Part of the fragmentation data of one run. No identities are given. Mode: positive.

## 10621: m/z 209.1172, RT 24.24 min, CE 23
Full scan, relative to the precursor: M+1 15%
209.1173	100
135.0805	69

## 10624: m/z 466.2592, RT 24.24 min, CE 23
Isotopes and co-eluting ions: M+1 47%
228.9641	100
51.0213	64
52.9205	64
59.9229	62
143.1409	58
171.8231	57
107.9906	55

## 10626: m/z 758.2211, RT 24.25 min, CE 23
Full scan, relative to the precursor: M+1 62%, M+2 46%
299.0618	100
429.0887	64
503.1075	57
355.0702	43
415.0366	42
281.0510	38
359.0280	30
239.0948	22
221.0844	16
341.0182	16
225.0432	11
202.0658	10
202.0889	10
167.0557	9
149.0447	9
295.1035	8
673.1567	7
184.0735	7
169.1073	7
80.9479	6
422.4480	6
513.7855	6
584.7406	6
86.1006	6
396.0841	6
520.3946	6
141.8486	6
240.1169	5
263.9426	5

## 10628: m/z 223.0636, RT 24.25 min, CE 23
223.0638	100
218.1392	25
59.0844	25

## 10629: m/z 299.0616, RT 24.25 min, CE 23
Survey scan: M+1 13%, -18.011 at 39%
228.9657	100
225.1277	27
218.2111	12

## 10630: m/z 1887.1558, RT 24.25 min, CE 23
586.3571	100
1555.2098	97
1115.0808	92

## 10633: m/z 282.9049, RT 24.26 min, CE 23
112.6248	100
62.9383	96
66.2271	96
124.4364	95
210.3341	88
63.1044	86
206.3020	86
153.2605	85
140.4372	81

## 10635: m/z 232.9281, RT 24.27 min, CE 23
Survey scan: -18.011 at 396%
228.9615	100
228.9736	72
88.9782	72
232.9287	70

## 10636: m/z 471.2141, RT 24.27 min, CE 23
471.2141	100
292.8791	18
218.1147	18
71.9247	17
88.9781	17
119.9887	16
57.9747	16

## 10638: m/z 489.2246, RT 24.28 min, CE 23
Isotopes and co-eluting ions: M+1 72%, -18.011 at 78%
489.2248	100
418.9968	6
112.9307	5
203.0701	5
141.8633	5
68.9722	5

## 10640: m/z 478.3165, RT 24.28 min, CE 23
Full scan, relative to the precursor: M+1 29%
90.1186	100
57.0779	93
139.9907	79

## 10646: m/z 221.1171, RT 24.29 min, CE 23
221.1170	100
90.9766	23
49.9436	5

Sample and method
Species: Homo sapiens
Instrument: Thermo Orbitrap Exploris 240
Preparation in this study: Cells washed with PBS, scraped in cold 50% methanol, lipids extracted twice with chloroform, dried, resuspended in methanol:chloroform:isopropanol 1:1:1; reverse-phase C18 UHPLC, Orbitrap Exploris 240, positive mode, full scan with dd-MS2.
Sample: strain: HFF-hTERT fibroblasts; time: 72 hours post infection; material: cultured fibroblast cells; treatment: mock infection
Study: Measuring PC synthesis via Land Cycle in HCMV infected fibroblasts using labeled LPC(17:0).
